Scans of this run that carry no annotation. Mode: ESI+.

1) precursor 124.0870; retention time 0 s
- S, over 40%: 82.0531 83.0563 124.0872
- W, up to 10%: 108.1438

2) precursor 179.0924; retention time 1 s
- S, over 40%: 137.0822
- M, 10 to 40%: 95.0608 179.0926
- W, up to 10%: 110.0715 120.0557 161.0822

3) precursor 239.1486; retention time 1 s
- S, over 40%: 89.0602 133.0860
- M, 10 to 40%: 239.1491
- W, up to 10%: 105.0707 177.1128 195.1233 225.0007

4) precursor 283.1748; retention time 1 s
- S, over 40%: 89.0602 133.0858
- M, 10 to 40%: 177.1119 283.1749

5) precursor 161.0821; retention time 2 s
- S, over 40%: 120.0558 161.0822
- M, 10 to 40%: 79.0298 93.0452 95.0606 96.0447 119.0602 121.0637
- W, up to 10%: 111.0557 134.0712

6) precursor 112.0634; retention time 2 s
- S, over 40%: 112.0635
- M, 10 to 40%: 83.0609
- W, up to 10%: 97.0400

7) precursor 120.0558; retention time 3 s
- S, over 40%: 79.0297 93.0452 120.0558

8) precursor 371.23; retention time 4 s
- S, over 40%: 89.0602 133.0860 355.0700
- M, 10 to 40%: 91.0579 177.1117 285.0083 371.2249
- W, up to 10%: 221.1379 283.1796 327.2043

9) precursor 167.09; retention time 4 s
- S, over 40%: 125.0823
- M, 10 to 40%: 149.0234 167.0925
- W, up to 10%: 93.0704 107.0857 121.1012

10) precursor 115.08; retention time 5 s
- S, over 40%: 97.0653
- M, 10 to 40%: 97.0287
- W, up to 10%: 87.0559

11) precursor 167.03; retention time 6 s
- S, over 40%: 125.0823
- M, 10 to 40%: 149.0231
- W, up to 10%: 107.0859 121.1015 139.0756 148.1457 149.0960

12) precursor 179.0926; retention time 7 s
- S, over 40%: 137.0822
- M, 10 to 40%: 95.0608 179.0926
- W, up to 10%: 120.0557 161.0822

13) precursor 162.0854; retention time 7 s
- S, over 40%: 114.9565 116.9722 117.9799
- M, 10 to 40%: 115.9644 132.9669
- W, up to 10%: 75.9459 98.9618 99.9695 102.9567 133.9747

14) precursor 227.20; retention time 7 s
- S, over 40%: 221.9066 227.2002
- M, 10 to 40%: 155.9747 161.9694
- W, up to 10%: 116.9723 131.9745 162.9723 203.9374 203.9771 220.9069

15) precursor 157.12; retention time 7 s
- S, over 40%: 115.9644
- M, 10 to 40%: 92.9486 133.9747
- W, up to 10%: 110.9591 116.9721 123.9655 126.9555 133.9505 144.9660 151.9603

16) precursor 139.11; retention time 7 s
- S, over 40%: 116.9721
- M, 10 to 40%: 113.9640 115.9643
- W, up to 10%: 75.9457 90.9482 97.9538 98.9617 131.9743

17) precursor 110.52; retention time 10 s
- S, over 40%: 87.0046
- M, 10 to 40%: 88.0047 96.0098 97.0099
- W, up to 10%: 77.9993 90.9482 106.0152

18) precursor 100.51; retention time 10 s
- S, over 40%: 89.0025 98.0077
- W, up to 10%: 76.9336 79.9968 86.9416 88.0047 94.9440 97.0101

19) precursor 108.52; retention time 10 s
- S, over 40%: 86.0069
- M, 10 to 40%: 88.0048 95.0121 97.0100
- W, up to 10%: 77.0017 85.0074 85.9463 88.9528 94.0126 106.0152

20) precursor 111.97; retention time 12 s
- S, over 40%: 88.9529 89.0025 98.0077
- M, 10 to 40%: 111.9686
- W, up to 10%: 79.9975 88.0047 97.0099 106.9633 107.0129

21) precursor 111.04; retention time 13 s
- S, over 40%: 88.0047 97.0100
- M, 10 to 40%: 87.0046
- W, up to 10%: 78.9995 79.0184 83.0498 96.0097 98.9616 106.0152

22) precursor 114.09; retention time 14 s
- S, over 40%: 90.9482
- M, 10 to 40%: 108.9586 114.0916
- W, up to 10%: 79.0549

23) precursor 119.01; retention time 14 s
- S, over 40%: 85.0073 91.0547
- W, up to 10%: 77.9341 94.0131

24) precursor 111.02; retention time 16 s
- S, over 40%: 88.0047 97.0099
- M, 10 to 40%: 79.0185 87.0045
- W, up to 10%: 83.0496 90.9483 93.0703 94.0044 96.0098 106.0153

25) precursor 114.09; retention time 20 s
- S, over 40%: 90.9482 114.0915
- M, 10 to 40%: 108.9585
- W, up to 10%: 79.0549 96.0812

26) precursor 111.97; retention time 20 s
- S, over 40%: 88.9529 89.0024 98.0076
- M, 10 to 40%: 106.9637 111.9685
- W, up to 10%: 84.0815 87.0049 88.0045 97.0100 107.0131

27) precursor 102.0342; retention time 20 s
- S, over 40%: 79.0185 88.0237 97.0081
- M, 10 to 40%: 78.9976 90.0013
- W, up to 10%: 84.0451 85.0289 91.0015 97.0290 99.0064

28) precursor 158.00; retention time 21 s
- S, over 40%: 106.9922 125.0026
- M, 10 to 40%: 97.0080 111.9686 129.9790
- W, up to 10%: 78.9977 88.9528 102.0916 139.9632 158.0033

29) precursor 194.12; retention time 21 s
- S, over 40%: 170.9729 194.1174
- M, 10 to 40%: 135.0441 141.9704
- W, up to 10%: 107.0495 113.9641 142.9785 152.9627 170.9133 188.9247

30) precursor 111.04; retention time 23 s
- S, over 40%: 88.0046 97.0099
- M, 10 to 40%: 79.0185 87.0045 88.0237
- W, up to 10%: 83.0496 93.0704 106.0154

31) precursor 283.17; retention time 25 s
- S, over 40%: 89.0602 133.0859
- M, 10 to 40%: 177.1124
- W, up to 10%: 141.9984 174.8869 174.9761 212.1026 225.7564 259.8969

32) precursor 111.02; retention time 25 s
- S, over 40%: 88.0047 97.0099
- M, 10 to 40%: 79.0184 87.0047
- W, up to 10%: 83.0497 93.0704 106.0153

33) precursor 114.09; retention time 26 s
- S, over 40%: 90.9482 114.0916
- M, 10 to 40%: 108.9585
- W, up to 10%: 79.0548 96.0811

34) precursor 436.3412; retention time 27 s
- S, over 40%: 149.0232
- M, 10 to 40%: 167.0335 279.1591
- W, up to 10%: 117.0557 162.0760 405.7732 412.9308

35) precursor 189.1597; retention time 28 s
- S, over 40%: 84.0813 130.0863 189.1596
- W, up to 10%: 144.1382

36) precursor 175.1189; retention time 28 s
- S, over 40%: 116.0708 175.1189
- M, 10 to 40%: 130.0975 158.0924
- W, up to 10%: 84.0813 112.0872 114.1029 115.0869 130.0864 157.1084

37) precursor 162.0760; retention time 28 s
- S, over 40%: 97.0288 103.0394 144.0655 156.9747 162.0761
- M, 10 to 40%: 84.0449 85.0290 98.0604 116.0708 127.0392

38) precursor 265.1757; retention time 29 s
- S, over 40%: 265.1754
- M, 10 to 40%: 84.0813 86.0969 103.1233 112.8960 181.1334 212.1278 229.1544 247.1649
- W, up to 10%: 196.8658

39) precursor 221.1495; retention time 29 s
- S, over 40%: 186.1123 204.1229 221.1494
- M, 10 to 40%: 168.1017 185.1284 203.1390
- W, up to 10%: 84.0813 89.1078 143.1180 144.1017

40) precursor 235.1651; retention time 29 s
- S, over 40%: 84.0813 104.1073 235.1650
- M, 10 to 40%: 86.0969 103.1233 164.1069 181.1334 182.1175 199.1440 217.1545

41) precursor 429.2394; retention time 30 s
- S, over 40%: 429.2399
- M, 10 to 40%: 122.9249 124.9229 165.9667 207.9989
- W, up to 10%: 149.9929 212.8416 292.9474 391.9998 407.0435

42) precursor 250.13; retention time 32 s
- S, over 40%: 232.1178
- M, 10 to 40%: 214.1072 250.1284
- W, up to 10%: 100.0760 101.0602 118.0864 130.0863 186.1123 196.0968 204.1227

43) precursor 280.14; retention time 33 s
- S, over 40%: 262.1283
- M, 10 to 40%: 244.1176 280.1380
- W, up to 10%: 118.0865 130.0863 196.0970 216.1229 234.1333 244.0814 262.0930

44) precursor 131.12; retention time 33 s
- S, over 40%: 114.0916
- M, 10 to 40%: 85.0846 131.1179
- W, up to 10%: 84.0450 84.0813 85.0289 85.0482 100.0247

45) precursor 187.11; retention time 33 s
- S, over 40%: 116.0709
- M, 10 to 40%: 187.1072
- W, up to 10%: 84.0450 84.0813 86.0971 109.0766 114.0916 128.1074 151.0862 169.0969

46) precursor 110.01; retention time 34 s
- S, over 40%: 100.0248 105.0036
- M, 10 to 40%: 82.0144 86.9932

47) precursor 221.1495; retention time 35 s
- S, over 40%: 186.1125 204.1230 221.1495
- M, 10 to 40%: 168.1019 185.1284 203.1389
- W, up to 10%: 84.0813 89.1078 132.0655 144.1019

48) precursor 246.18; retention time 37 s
- S, over 40%: 246.1823
- M, 10 to 40%: 130.1227 132.0768 171.1492 186.0872 229.1541
- W, up to 10%: 84.0814 100.0761 129.1024 147.1127

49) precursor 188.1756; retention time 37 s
- S, over 40%: 100.0761 171.1491 188.1756
- M, 10 to 40%: 117.1025
- W, up to 10%: 84.0812 114.0915 116.0709 117.0745 128.0710 142.0864

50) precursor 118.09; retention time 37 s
- S, over 40%: 101.0601
- M, 10 to 40%: 83.0497 100.0761 118.0865
- W, up to 10%: 82.0656

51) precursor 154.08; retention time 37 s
- S, over 40%: 95.0609 131.0191
- M, 10 to 40%: 95.0109 100.0249 109.9591 112.0873 113.0087 136.0869 149.0296
- W, up to 10%: 118.0353

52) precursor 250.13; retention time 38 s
- S, over 40%: 232.1179
- M, 10 to 40%: 214.1073 250.1284
- W, up to 10%: 100.0761 118.0865 130.0863 186.1125 190.0261 196.0968 204.1231

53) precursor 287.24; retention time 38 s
- S, over 40%: 171.1492 287.2440
- M, 10 to 40%: 100.0761
- W, up to 10%: 143.0314 167.1153 269.2333

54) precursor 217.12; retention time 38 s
- S, over 40%: 116.0709
- M, 10 to 40%: 199.1077 217.1186
- W, up to 10%: 84.0814 114.0552 129.1024 155.0813 158.0813 189.0241 200.1032

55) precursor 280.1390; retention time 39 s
- S, over 40%: 262.1282
- M, 10 to 40%: 216.1228 244.1176 280.1382
- W, up to 10%: 118.0864 130.0863 196.0967 234.1334 244.0815 262.0934

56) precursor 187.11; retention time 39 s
- S, over 40%: 116.0709
- M, 10 to 40%: 187.1074
- W, up to 10%: 84.0815 114.0917 169.0967

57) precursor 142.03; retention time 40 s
- S, over 40%: 119.0192
- M, 10 to 40%: 100.0248 101.0087 105.0036 113.9640 128.0193 131.9743 137.0295
- W, up to 10%: 86.9932 124.0590

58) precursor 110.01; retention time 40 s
- S, over 40%: 86.9932 100.0248 105.0036
- M, 10 to 40%: 82.0144
- W, up to 10%: 92.0499 110.0090

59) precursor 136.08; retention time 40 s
- S, over 40%: 91.0547 119.0493 131.0190
- W, up to 10%: 100.0249 107.0496 108.0810 109.0650 113.0085 118.0650 126.0550

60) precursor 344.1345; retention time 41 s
- S, over 40%: 326.1231
- M, 10 to 40%: 182.0811 280.1176 308.1125
- W, up to 10%: 136.0757 148.0755 165.0545 194.0811 298.1283 344.1348

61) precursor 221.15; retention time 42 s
- S, over 40%: 204.1230 221.1494
- M, 10 to 40%: 168.1017 185.1284 186.1124 203.1389
- W, up to 10%: 132.0656 143.1181 144.1020 175.0869

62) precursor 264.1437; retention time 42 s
- S, over 40%: 200.1280 246.1333
- M, 10 to 40%: 218.1385 228.1229 264.1437
- W, up to 10%: 86.0969 88.0398 132.1018 144.1019 182.1176

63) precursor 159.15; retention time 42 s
- S, over 40%: 86.0970 142.1227 159.1491
- M, 10 to 40%: 86.0606 131.0190
- W, up to 10%: 84.0813 103.1235 105.0037 113.0086 149.0296

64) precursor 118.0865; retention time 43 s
- S, over 40%: 101.0601 118.0864
- M, 10 to 40%: 83.0497 100.0760
- W, up to 10%: 76.0763 82.0656 100.0248

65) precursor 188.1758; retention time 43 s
- S, over 40%: 100.0761 171.1491 188.1756
- M, 10 to 40%: 117.1024
- W, up to 10%: 84.0813 114.0916 116.0711 117.0743 128.0708 142.0863

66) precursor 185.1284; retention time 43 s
- S, over 40%: 167.1178 168.1017 185.1282
- M, 10 to 40%: 167.0815
- W, up to 10%: 98.0967 125.0712 137.0707 138.1151 139.0864 149.0710

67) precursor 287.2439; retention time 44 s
- S, over 40%: 171.1491 287.2439
- M, 10 to 40%: 100.0761
- W, up to 10%: 269.2333

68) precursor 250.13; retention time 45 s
- S, over 40%: 232.1177
- M, 10 to 40%: 138.0550 186.1123 214.1072 250.1283
- W, up to 10%: 126.0551 168.0654 196.0966 204.0865 204.1231

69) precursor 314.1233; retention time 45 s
- S, over 40%: 296.1125
- M, 10 to 40%: 250.1071 278.1023 314.1229
- W, up to 10%: 114.0551 136.0757 154.0497 165.0545 182.0809 268.1175

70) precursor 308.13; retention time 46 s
- S, over 40%: 244.1177 262.1283 272.1126 290.1231 308.1339
- M, 10 to 40%: 210.1123
- W, up to 10%: 86.0970 132.1020 164.1069 226.1072

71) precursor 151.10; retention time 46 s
- S, over 40%: 89.0602 128.0193
- M, 10 to 40%: 100.0247 105.0036 110.0089 118.0351 146.0298
- W, up to 10%: 82.0143 86.9931 134.0355

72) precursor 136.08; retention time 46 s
- S, over 40%: 91.0547 119.0493 136.0762
- W, up to 10%: 84.0814 107.0495 109.0651 113.0364 118.0356 118.0657 131.0192

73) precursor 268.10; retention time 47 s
- S, over 40%: 152.0567
- M, 10 to 40%: 118.0865 136.0619 137.0459
- W, up to 10%: 86.0970 117.0547 132.1019 151.0583 232.0811 250.0891

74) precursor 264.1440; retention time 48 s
- S, over 40%: 200.1280 246.1334
- M, 10 to 40%: 218.1386 228.1228
- W, up to 10%: 86.0969 131.0578 132.1019 182.1175 190.0710 264.1438

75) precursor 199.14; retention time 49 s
- S, over 40%: 181.1334 199.1440
- W, up to 10%: 84.0812 86.0969 152.1304 153.1385 163.0863 170.1174 181.0992 182.1173

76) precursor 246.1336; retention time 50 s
- S, over 40%: 200.1279 228.1219 246.1332
- M, 10 to 40%: 84.0813 86.0970 129.1023 131.0578 182.1172 218.1385 229.1544

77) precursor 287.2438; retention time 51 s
- S, over 40%: 171.1491 287.2438
- M, 10 to 40%: 100.0761
- W, up to 10%: 269.2332

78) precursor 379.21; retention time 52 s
- S, over 40%: 295.1649 343.1859 361.1969
- M, 10 to 40%: 217.1544 325.1389 325.1759 379.2074
- W, up to 10%: 196.0965 216.1233 343.1490

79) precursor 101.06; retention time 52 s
- S, over 40%: 101.0601
- M, 10 to 40%: 83.0497
- W, up to 10%: 84.0813 89.0024 98.0075

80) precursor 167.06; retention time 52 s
- S, over 40%: 121.0844 167.0564
- M, 10 to 40%: 120.0810
- W, up to 10%: 84.9602 104.0579 108.0528 110.0352 128.0455 132.0525 150.0631

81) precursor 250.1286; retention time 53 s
- S, over 40%: 232.1178
- M, 10 to 40%: 186.1125 214.1075 250.1277
- W, up to 10%: 126.0551 130.0864 196.0969 204.0866 204.1228 232.1511

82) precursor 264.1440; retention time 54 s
- S, over 40%: 200.1281 246.1334
- M, 10 to 40%: 218.1385 228.1230
- W, up to 10%: 86.0970 131.0575 132.1019 182.1178 190.0706 264.1460

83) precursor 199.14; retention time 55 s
- S, over 40%: 181.1334 199.1440
- M, 10 to 40%: 100.0760
- W, up to 10%: 86.0969 151.1227 152.1306 153.1388 163.0865 181.0991 182.1178

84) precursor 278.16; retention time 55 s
- S, over 40%: 260.1491
- M, 10 to 40%: 214.1437 232.1543 242.1384
- W, up to 10%: 84.0813 86.0970 116.0708 132.1021 145.0734 196.1334

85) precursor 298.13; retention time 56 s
- S, over 40%: 280.1176
- M, 10 to 40%: 234.1124 262.1072 298.1285
- W, up to 10%: 120.0809 132.0808 166.0861 178.0861 216.1017 252.1230

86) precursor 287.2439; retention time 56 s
- S, over 40%: 171.1491 287.2439
- M, 10 to 40%: 100.0761
- W, up to 10%: 84.0814 269.2334

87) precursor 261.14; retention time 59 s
- S, over 40%: 86.0979 197.1284 243.1328
- M, 10 to 40%: 84.0459 129.0660 132.1019 225.1232
- W, up to 10%: 148.0606 198.1313 244.1382

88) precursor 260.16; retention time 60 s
- S, over 40%: 197.1284 242.1505 243.1338
- M, 10 to 40%: 86.0970 129.1024 132.1019 143.1179 147.1127 157.1335 214.1434

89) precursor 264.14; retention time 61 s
- S, over 40%: 200.1280 246.1333
- M, 10 to 40%: 218.1386 228.1229
- W, up to 10%: 86.0970 131.0576 132.1017 144.1015 182.1177 190.0706

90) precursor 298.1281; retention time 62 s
- S, over 40%: 280.1177
- M, 10 to 40%: 234.1123 262.1072
- W, up to 10%: 120.0810 166.0861 198.0914 216.1016 244.0970 252.1226 298.1277

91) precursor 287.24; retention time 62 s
- S, over 40%: 171.1491 287.2438
- M, 10 to 40%: 100.0761
- W, up to 10%: 84.0814 269.1129 269.2332

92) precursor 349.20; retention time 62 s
- S, over 40%: 295.1649
- M, 10 to 40%: 150.0912 186.1124 313.1751 331.1859
- W, up to 10%: 152.1067 202.1267 217.1543 249.1596 267.1711

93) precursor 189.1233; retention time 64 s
- S, over 40%: 86.0970 132.1020 143.1179
- M, 10 to 40%: 75.0559
- W, up to 10%: 84.0811 118.0865 130.0867 171.1124 189.1232

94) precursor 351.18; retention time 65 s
- S, over 40%: 267.1336 315.1544
- M, 10 to 40%: 189.1232 221.1284 231.1336 297.1437 333.1648
- W, up to 10%: 86.0606 140.0706 143.1178

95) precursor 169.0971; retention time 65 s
- S, over 40%: 151.0865 169.0970
- M, 10 to 40%: 109.0763 121.0762
- W, up to 10%: 122.0839 123.0441 125.0710 128.0193 133.0762 151.1225

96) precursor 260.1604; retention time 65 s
- S, over 40%: 197.1284 242.1500 243.1338
- M, 10 to 40%: 86.0969 129.1023 132.1019 143.1179 147.1126 171.1127
- W, up to 10%: 84.0449

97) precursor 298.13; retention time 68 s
- S, over 40%: 280.1176
- M, 10 to 40%: 234.1122 262.1072
- W, up to 10%: 120.0809 131.0578 166.0862 216.1014 252.1227 253.1278 298.1287

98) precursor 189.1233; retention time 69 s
- S, over 40%: 86.0970 132.1020 143.1179
- M, 10 to 40%: 75.0559
- W, up to 10%: 84.0811 118.0861 130.0862 171.1134 189.1232

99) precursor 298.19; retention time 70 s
- S, over 40%: 280.1176
- M, 10 to 40%: 234.1122 253.1277 262.1071
- W, up to 10%: 120.0809 131.0579 166.0861 207.1226 216.1018 252.1226

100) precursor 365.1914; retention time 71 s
- S, over 40%: 281.1494 311.1594 329.1702
- M, 10 to 40%: 203.1391 347.1811 365.1964
- W, up to 10%: 154.0864 210.1126 235.1431 299.1590

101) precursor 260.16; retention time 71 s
- S, over 40%: 86.0969 143.1178 197.1283 242.1499 243.1337
- M, 10 to 40%: 101.0713 129.1023 132.1019 147.1127 171.1126

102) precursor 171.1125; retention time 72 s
- S, over 40%: 86.0969 143.1178
- M, 10 to 40%: 75.0559 89.0714 100.0760 111.0807 142.9815 153.0909
- W, up to 10%: 84.0813 129.1025

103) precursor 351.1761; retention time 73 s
- S, over 40%: 267.1336 315.1545
- M, 10 to 40%: 189.1232 221.1286 297.1441 333.1649
- W, up to 10%: 81.0341 140.0706 231.1338 351.1740

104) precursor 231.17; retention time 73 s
- S, over 40%: 86.0970
- M, 10 to 40%: 231.1700
- W, up to 10%: 84.0813 118.0864 129.1023 130.0863 147.1127 168.1379 185.1648 213.1600

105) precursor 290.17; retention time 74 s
- S, over 40%: 86.0969 131.0815 143.1179 159.0764 173.1283 201.1231
- M, 10 to 40%: 120.0658 132.1019 171.1126 272.1604

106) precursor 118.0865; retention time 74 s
- S, over 40%: 118.0865
- M, 10 to 40%: 100.0761 101.0601
- W, up to 10%: 76.9337 82.0657 83.0497 90.9482 100.0247

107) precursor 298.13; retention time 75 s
- S, over 40%: 280.1176
- M, 10 to 40%: 234.1123 253.1279 262.1072
- W, up to 10%: 120.0809 166.0860 207.1227 235.1181 252.1227 298.1284

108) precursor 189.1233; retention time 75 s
- S, over 40%: 86.0970 132.1020 143.1179
- W, up to 10%: 75.0559 84.0812 118.0864 130.0864 171.1122 189.1233

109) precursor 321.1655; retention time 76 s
- S, over 40%: 267.1337
- M, 10 to 40%: 221.1285 255.1336 285.1441
- W, up to 10%: 108.0454 132.1022 143.1188 189.1234 199.1084 303.1556

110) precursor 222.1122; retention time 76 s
- S, over 40%: 176.1069
- M, 10 to 40%: 186.0759 204.0867 222.1125
- W, up to 10%: 126.0550 138.0549 140.0706 158.0810 158.0962 168.0653

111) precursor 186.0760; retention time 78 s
- S, over 40%: 140.0705
- M, 10 to 40%: 84.0449 138.0547 168.0653 186.0746
- W, up to 10%: 84.0814 86.0970 98.0604 126.0550 144.0660

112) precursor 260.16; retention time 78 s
- S, over 40%: 86.0969 101.0713 132.1019 143.1179 171.1127 242.1499
- M, 10 to 40%: 129.0659 129.1023 197.1284 243.1341

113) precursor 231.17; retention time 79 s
- S, over 40%: 86.0970
- M, 10 to 40%: 231.1701
- W, up to 10%: 84.0813 118.0864 129.1023 130.0864 132.1019 147.1125 185.1648 213.1593

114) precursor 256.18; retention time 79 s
- S, over 40%: 89.0602 133.0860 239.1487
- M, 10 to 40%: 177.1121
- W, up to 10%: 149.1155 151.0967 176.1265 195.1226 228.1820 238.0712

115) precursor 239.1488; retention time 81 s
- S, over 40%: 89.0602 133.0860
- M, 10 to 40%: 239.1486
- W, up to 10%: 87.0444 107.0707 151.0966 169.0969 177.1121 195.1231

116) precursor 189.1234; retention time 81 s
- S, over 40%: 86.0970 132.1020 143.1179
- M, 10 to 40%: 189.1234
- W, up to 10%: 75.0560 84.0813 100.0761 118.0866 130.0864 171.1127

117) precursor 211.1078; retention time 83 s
- S, over 40%: 116.0708 120.0814 147.0917 183.1127 211.1089
- M, 10 to 40%: 84.0815 148.0759 165.1024 187.9170 200.9186

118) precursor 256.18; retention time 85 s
- S, over 40%: 89.0602 133.0860 239.1488
- M, 10 to 40%: 177.1121
- W, up to 10%: 84.0814 149.1158 151.0964 176.1266 195.1225 228.1821

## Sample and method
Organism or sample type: Homo sapiens
Mass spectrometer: Q Exactive
Material: feces
Method: Q Exactive
Data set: AMG SeedGrant
Accession: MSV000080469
